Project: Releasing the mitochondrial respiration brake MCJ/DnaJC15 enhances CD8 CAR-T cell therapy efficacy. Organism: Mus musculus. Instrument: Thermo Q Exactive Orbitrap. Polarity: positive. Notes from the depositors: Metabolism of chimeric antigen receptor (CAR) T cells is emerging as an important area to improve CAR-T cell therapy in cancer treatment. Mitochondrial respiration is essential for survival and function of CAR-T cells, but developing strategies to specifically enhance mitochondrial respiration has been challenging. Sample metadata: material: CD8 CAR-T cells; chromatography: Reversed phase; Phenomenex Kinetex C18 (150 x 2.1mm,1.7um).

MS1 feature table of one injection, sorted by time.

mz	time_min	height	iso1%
486.787	1.89	8.1e4	63
508.231	1.89	7.6e4	-
335.147	1.89	5.4e4	-
188.128	1.89	4.5e4	-
255.159	1.89	3.9e4	-
246.243	1.90	8.5e5	16
248.165	1.90	2.1e5	-
263.149	1.90	1.7e5	-
430.761	1.90	1.4e5	41
459.276	1.90	9.8e4	-
445.277	1.90	8.8e4	-
284.911	1.90	7.3e4	-
351.101	1.90	7.1e4	-
590.273	1.90	6.0e4	-
308.207	1.90	5.9e4	-
588.288	1.90	5.1e4	-
110.009	1.90	4.9e4	-
113.017	1.90	5.1e5	-
132.035	1.90	1.1e5	-
291.196	1.90	9.9e4	-
199.169	1.90	7.0e4	-
481.795	1.90	6.8e4	-
457.766	1.90	5.6e4	-
330.163	1.90	5.3e4	-
343.173	1.90	4.2e4	-
243.120	1.91	4.2e5	-
438.758	1.91	2.9e5	50
552.294	1.91	1.7e5	-
186.222	1.91	9.6e4	-
460.772	1.91	9.0e4	-
227.164	1.91	9.0e4	-
267.158	1.91	7.0e4	-
620.356	1.91	5.9e4	-
153.055	1.91	5.4e4	-
115.076	1.91	3.7e5	-
360.113	1.91	3.4e5	21
186.981	1.91	3.3e5	-
221.138	1.91	2.3e5	-
446.756	1.91	1.8e5	-
448.291	1.91	1.1e5	-
265.165	1.91	8.4e4	-
460.283	1.91	8.0e4	-
186.149	1.91	7.8e4	-
293.136	1.91	6.5e4	-
266.196	1.91	5.8e4	-
466.772	1.91	5.7e4	-
199.211	1.91	5.5e4	-
305.136	1.91	5.1e4	-
228.160	1.91	4.8e4	-
493.795	1.91	4.6e4	-
207.018	1.92	2.3e5	-
494.252	1.92	1.3e5	-
128.107	1.92	9.6e4	-
274.165	1.92	7.2e4	-
345.188	1.92	6.3e4	-
410.762	1.92	6.1e4	-
184.485	1.92	5.2e4	-
188.979	1.92	5.1e4	-
288.181	1.92	5.0e4	-
183.988	1.92	4.8e4	-
226.012	1.92	4.5e4	-
331.209	1.92	8.4e5	15
548.262	1.92	2.4e5	37
510.283	1.92	1.7e5	-
452.774	1.92	1.3e5	65
139.112	1.92	1.0e5	-
202.144	1.92	9.0e4	-
354.285	1.92	8.7e4	-
165.091	1.92	8.3e4	-
594.341	1.92	7.9e4	-
111.969	1.92	6.2e4	-
472.772	1.92	5.5e4	-
344.215	1.92	4.2e4	-
326.253	1.93	3.3e5	-
112.520	1.93	3.1e5	-
270.170	1.93	2.4e5	-
90.008	1.93	1.9e5	-
141.983	1.93	1.7e5	-
211.096	1.93	1.2e5	-
209.013	1.93	9.4e4	-
478.293	1.93	6.0e4	-
411.215	1.93	5.4e4	-
566.309	1.93	5.1e4	-
131.534	1.93	9.6e5	-
163.133	1.93	7.8e5	-
185.115	1.93	7.1e5	-
325.249	1.93	7.1e5	-
109.101	1.93	6.0e5	-
347.231	1.93	5.8e5	19
132.531	1.93	3.8e5	-
114.074	1.93	3.7e5	-
127.112	1.93	3.1e5	-
212.165	1.93	1.5e5	-
239.089	1.93	1.3e5	-
145.122	1.93	1.2e5	-
107.071	1.93	1.1e5	-
370.307	1.93	6.6e4	-
472.239	1.93	5.9e4	-
180.990	1.93	5.7e4	-
574.278	1.93	4.5e4	-
257.136	1.93	5.7e5	12
367.209	1.93	5.6e5	17
235.154	1.93	4.0e5	-
345.227	1.93	3.1e5	-
177.127	1.93	2.7e5	-
111.519	1.93	2.6e5	-
230.175	1.93	1.5e5	-
171.102	1.93	1.2e5	-
252.181	1.93	9.2e4	-
280.212	1.93	8.8e4	-
283.154	1.93	8.2e4	-
133.530	1.93	6.8e4	-
159.117	1.93	6.3e4	-
174.149	1.93	5.8e4	-
207.159	1.94	7.8e5	9
229.141	1.94	3.9e5	-
327.217	1.94	3.3e5	17
550.278	1.94	1.9e5	-
453.764	1.94	1.9e5	48
224.186	1.94	1.5e5	-
492.236	1.94	9.3e4	-
252.217	1.94	8.8e4	-
223.133	1.94	7.2e4	-
292.841	1.94	6.7e4	-
265.144	1.94	6.4e4	-
432.251	1.94	5.7e4	-
302.196	1.94	5.5e4	-
125.096	1.94	5.4e4	-
111.081	1.94	5.4e4	-
193.122	1.94	2.9e5	-
349.258	1.94	1.8e5	-
371.240	1.94	1.2e5	-
324.238	1.94	1.1e5	-
329.193	1.94	1.1e5	-
113.023	1.94	8.5e4	-
313.237	1.94	7.5e4	-
576.294	1.94	7.1e4	-
423.753	1.94	6.2e4	-
127.075	1.94	4.9e4	-
173.081	1.95	2.7e5	-
211.133	1.95	2.4e5	-
167.107	1.95	1.8e5	-
460.246	1.95	1.2e5	-
228.121	1.95	1.2e5	-
206.139	1.95	9.9e4	-
602.344	1.95	9.0e4	-
590.309	1.95	7.4e4	-
149.060	1.95	5.6e5	-
211.097	1.95	3.3e5	-
616.359	1.95	1.6e5	-
406.242	1.95	7.2e4	-
211.169	1.95	6.3e4	-
331.248	1.95	5.8e4	-
183.078	1.96	5.7e5	-
112.520	1.96	2.4e5	-
101.060	1.96	2.2e5	-
431.750	1.96	1.5e5	-
466.317	1.96	1.5e5	-
264.144	1.96	9.1e4	-
447.257	1.96	8.5e4	-
451.766	1.96	7.6e4	-
432.332	1.96	7.3e4	-
183.138	1.96	7.3e4	-
357.088	1.96	9.1e5	14
236.043	1.96	2.2e5	-
215.530	1.96	1.9e5	-
216.196	1.96	1.7e5	66
129.128	1.96	1.6e5	-
179.107	1.96	1.4e5	-
269.100	1.96	1.2e5	-
99.014	1.96	1.2e5	-
352.133	1.96	1.0e5	-
476.241	1.96	9.0e4	-
165.127	1.96	7.2e4	-
526.293	1.97	3.2e5	32
200.165	1.97	2.2e5	-
365.316	1.97	1.4e5	-
250.165	1.97	1.0e5	-
297.170	1.97	7.1e4	-
279.180	1.97	4.3e5	-
266.173	1.97	3.7e5	-
301.162	1.97	3.3e5	-
367.269	1.97	1.4e5	-
255.120	1.97	1.1e5	-
478.329	1.97	9.4e4	-
253.144	1.97	8.8e4	-
608.320	1.97	8.7e4	-
592.324	1.97	8.0e4	-
680.413	1.97	6.4e4	-
861.532	1.97	5.3e4	-
89.619	1.98	5.7e5	-
405.285	1.98	4.1e5	-
152.017	1.98	3.2e5	-
296.207	1.98	2.1e5	-
384.296	1.98	2.1e5	-
467.779	1.98	1.4e5	-
389.251	1.98	1.4e5	-
422.762	1.98	1.3e5	56
296.146	1.98	1.1e5	-
600.305	1.98	8.0e4	-
225.112	1.98	7.0e4	-
369.263	1.98	6.9e4	-
207.138	1.98	5.8e4	-
617.363	1.98	5.5e4	-
326.179	1.98	5.2e4	-
427.267	1.98	9.2e5	23
387.274	1.98	4.3e5	20
141.091	1.98	1.2e5	-
318.279	1.98	1.1e5	-
519.325	1.98	8.3e4	-
536.299	1.98	7.7e4	-
158.154	1.98	5.9e4	-
123.081	1.98	5.9e4	-
155.994	1.98	5.7e4	-
528.180	1.98	5.5e4	-
422.311	1.98	2.9e5	23
198.185	1.98	1.3e5	-
90.008	1.98	1.3e5	-
290.269	1.98	8.5e4	-
153.127	1.98	7.8e4	-
644.391	1.98	7.3e4	-
828.553	1.99	8.7e5	52
682.429	1.99	2.4e5	42
608.393	1.99	2.0e5	-
778.537	1.99	1.9e5	-
708.445	1.99	1.6e5	55
301.285	1.99	1.5e5	-
521.344	1.99	1.1e5	-
213.112	1.99	1.0e5	-
406.288	1.99	9.9e4	-
197.117	1.99	9.8e4	-
199.133	1.99	9.2e4	-
622.373	1.99	8.8e4	-
178.099	1.99	8.1e4	-
566.346	1.99	7.6e4	-
307.175	1.99	6.6e4	-
280.184	1.99	5.9e4	-
568.340	1.99	3.7e5	35
518.322	1.99	2.8e5	-
100.076	1.99	1.5e5	-
220.133	1.99	1.3e5	-
596.357	1.99	1.3e5	-
676.455	1.99	1.1e5	-
237.149	1.99	1.1e5	-
241.143	1.99	8.4e4	-
324.202	1.99	8.4e4	-
338.254	1.99	8.2e4	-
161.096	1.99	8.0e4	-
689.422	1.99	7.7e4	-
233.154	1.99	6.1e4	-
478.293	1.99	6.0e4	-
293.196	2.00	8.2e5	17
315.178	2.00	4.9e5	15
310.222	2.00	3.4e5	-
465.254	2.00	2.6e5	36
704.413	2.00	1.2e5	-
181.122	2.00	1.1e5	-
482.324	2.00	1.0e5	-
725.557	2.00	9.9e4	-
677.422	2.00	7.8e4	-
269.139	2.00	7.3e4	-
288.253	2.00	1.9e5	-
666.399	2.00	1.4e5	-
662.403	2.00	1.2e5	-
596.383	2.00	1.1e5	-
187.096	2.00	9.3e4	-
299.162	2.00	7.4e4	-
672.422	2.00	7.3e4	-
702.471	2.00	6.7e4	-
207.138	2.00	6.1e4	-
272.258	2.01	1.6e5	-
227.201	2.01	7.3e4	-
692.414	2.01	6.8e4	-
534.283	2.01	1.7e5	-
90.008	2.01	1.7e5	-
99.014	2.01	1.2e5	-
255.159	2.01	9.8e4	-
197.154	2.01	7.4e4	-
730.428	2.01	6.0e4	-
255.123	2.02	4.5e5	13
288.290	2.02	3.4e5	-
520.340	2.02	2.8e5	-
243.123	2.02	1.8e5	-
666.435	2.02	1.6e5	-
830.554	2.02	1.4e5	-
516.272	2.02	1.2e5	-
213.076	2.02	1.1e5	-
399.764	2.02	1.1e5	-
300.181	2.02	9.1e4	-
886.544	2.02	8.5e4	-
690.562	2.02	8.3e4	-
652.383	2.02	7.8e4	-
285.290	2.02	7.7e4	-
744.446	2.02	6.6e4	-
500.278	2.02	6.3e4	-
590.309	2.02	6.0e4	-
406.242	2.02	5.9e4	-
209.117	2.02	7.2e5	13
581.365	2.02	3.1e5	-
705.583	2.02	2.3e5	-
277.105	2.02	2.3e5	-
636.388	2.02	2.2e5	-
676.419	2.02	1.8e5	-
732.445	2.02	1.6e5	38
860.528	2.02	1.1e5	-
348.326	2.02	1.0e5	-
239.164	2.02	9.3e4	-
320.295	2.02	8.7e4	-
632.393	2.02	8.4e4	-
757.621	2.02	8.3e4	-
454.293	2.02	6.3e4	-
214.180	2.02	4.0e5	-
444.368	2.02	2.3e5	-
354.249	2.02	2.2e5	-
308.207	2.02	2.2e5	-
200.237	2.02	2.1e5	-
598.372	2.02	1.9e5	29
267.159	2.02	1.4e5	-
365.278	2.02	1.3e5	-
286.958	2.02	1.3e5	-
209.154	2.02	1.3e5	-
284.961	2.02	1.2e5	-
745.559	2.02	1.2e5	-
812.543	2.02	1.2e5	-
302.100	2.02	1.2e5	-
359.204	2.02	1.1e5	-
476.277	2.02	1.1e5	-
634.408	2.02	9.9e4	-
242.284	2.02	7.9e4	-
442.338	2.02	7.8e4	-
609.396	2.02	7.7e4	-
610.336	2.02	7.1e4	-
152.995	2.02	6.8e4	-
722.424	2.02	6.6e4	-
701.560	2.03	6.9e5	-
650.440	2.03	4.4e5	-
790.558	2.03	3.7e5	-
772.549	2.03	3.5e5	-
719.570	2.03	2.4e5	-
186.131	2.03	2.4e5	-
610.372	2.03	2.3e5	-
688.419	2.03	2.2e5	-
227.164	2.03	1.6e5	-
510.283	2.03	1.4e5	-
78.175	2.03	1.2e5	-
694.430	2.03	1.1e5	-
313.162	2.03	1.1e5	-
443.233	2.03	1.0e5	-
742.541	2.03	9.4e4	-
240.232	2.03	8.9e4	-
578.345	2.03	8.6e4	-
304.285	2.03	8.5e4	-
728.451	2.03	8.5e4	-
337.222	2.03	7.8e4	-
289.293	2.03	7.7e4	-
249.149	2.03	7.1e4	-
894.534	2.03	6.1e4	-
430.748	2.03	6.3e5	-
244.264	2.03	3.7e5	17
460.363	2.03	3.2e5	33
492.272	2.03	1.8e5	-
788.544	2.03	1.8e5	45
668.414	2.03	1.3e5	40
776.580	2.03	1.0e5	-
282.910	2.03	9.2e4	-
298.274	2.03	8.3e4	-
169.122	2.03	7.5e4	-
760.441	2.03	7.1e4	-
233.175	2.03	5.6e4	-
868.533	2.03	4.9e4	-
353.230	2.04	6.9e5	-
322.186	2.04	4.1e5	-
203.091	2.04	4.0e5	-
157.050	2.04	3.4e5	-
294.155	2.04	3.0e5	-
838.560	2.04	1.7e5	-
523.359	2.04	1.4e5	-
213.600	2.04	1.0e5	-
726.435	2.04	1.0e5	-
185.117	2.04	9.8e4	-
348.274	2.04	8.8e4	-
690.436	2.04	8.6e4	-
856.570	2.04	8.0e4	-
870.550	2.04	7.9e4	-
762.456	2.04	7.1e4	-
223.133	2.04	6.8e4	-
253.180	2.04	6.7e4	-
230.248	2.04	8.5e5	17
313.237	2.04	5.9e5	23
342.278	2.04	2.4e5	45
652.420	2.04	1.2e5	-
651.407	2.04	1.0e5	-
336.278	2.04	9.9e4	-
818.062	2.04	9.5e4	-
806.610	2.04	8.2e4	-
637.391	2.04	8.0e4	-
371.316	2.04	7.9e4	-
407.756	2.04	7.3e4	-
706.430	2.04	6.9e4	-
788.672	2.04	6.4e4	-
